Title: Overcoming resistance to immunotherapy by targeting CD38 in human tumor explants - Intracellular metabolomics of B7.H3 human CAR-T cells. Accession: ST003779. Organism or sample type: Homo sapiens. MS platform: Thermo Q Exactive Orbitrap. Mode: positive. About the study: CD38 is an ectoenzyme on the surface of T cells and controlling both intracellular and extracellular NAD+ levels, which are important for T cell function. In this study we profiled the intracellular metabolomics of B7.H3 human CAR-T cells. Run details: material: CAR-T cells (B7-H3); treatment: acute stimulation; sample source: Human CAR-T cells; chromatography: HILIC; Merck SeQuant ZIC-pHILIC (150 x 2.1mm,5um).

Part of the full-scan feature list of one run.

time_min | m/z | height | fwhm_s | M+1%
10.07 | 140.011 | 4.3e5 | 9 | -
10.09 | 277.103 | 4.6e5 | 46 | -
10.09 | 216.985 | 3.3e5 | 10 | -
10.09 | 74.024 | 2.7e5 | 27 | -
10.09 | 491.034 | 2.4e5 | 14 | -
10.10 | 173.021 | 1.5e6 | 9 | -
10.10 | 195.003 | 4.6e5 | 9 | -
10.10 | 229.130 | 3.9e5 | 23 | -
10.10 | 355.146 | 2.6e5 | 10 | -
10.10 | 506.015 | 2.5e5 | 10 | -
10.10 | 238.092 | 2.4e5 | 14 | -
10.12 | 450.019 | 1.2e6 | 14 | -
10.12 | 176.082 | 3.7e5 | 16 | -
10.12 | 343.075 | 3.4e5 | 12 | -
10.12 | 164.085 | 3.0e5 | 21 | -
10.12 | 116.082 | 2.8e5 | 38 | -
10.14 | 301.053 | 3.1e5 | 14 | -
10.14 | 292.103 | 3.0e5 | 17 | -
10.14 | 229.082 | 2.9e5 | 27 | -
10.16 | 277.151 | 5.9e5 | 10 | -
10.16 | 139.018 | 3.5e5 | 469 | -
10.18 | 250.092 | 9.1e5 | 20 | -
10.18 | 293.098 | 8.5e5 | 14 | 13
10.18 | 310.113 | 7.2e5 | 10 | -
10.18 | 166.061 | 5.7e5 | 13 | -
10.18 | 170.093 | 2.6e5 | 32 | -
10.20 | 511.098 | 6.9e5 | 10 | -
10.20 | 169.097 | 5.8e5 | 23 | -
10.20 | 314.009 | 3.4e5 | 17 | -
10.20 | 186.124 | 2.7e5 | 16 | -
10.22 | 166.064 | 2.0e6 | 12 | -
10.22 | 166.077 | 1.4e6 | 24 | -
10.22 | 236.124 | 5.5e5 | 14 | -
10.22 | 112.051 | 5.0e5 | 17 | -
10.22 | 281.098 | 4.6e5 | 12 | -
10.22 | 378.071 | 4.3e5 | 10 | -
10.22 | 272.136 | 3.4e5 | 17 | -
10.22 | 166.058 | 3.3e5 | 22 | -
10.22 | 593.089 | 2.9e5 | 14 | -
10.22 | 238.082 | 2.6e5 | 16 | -
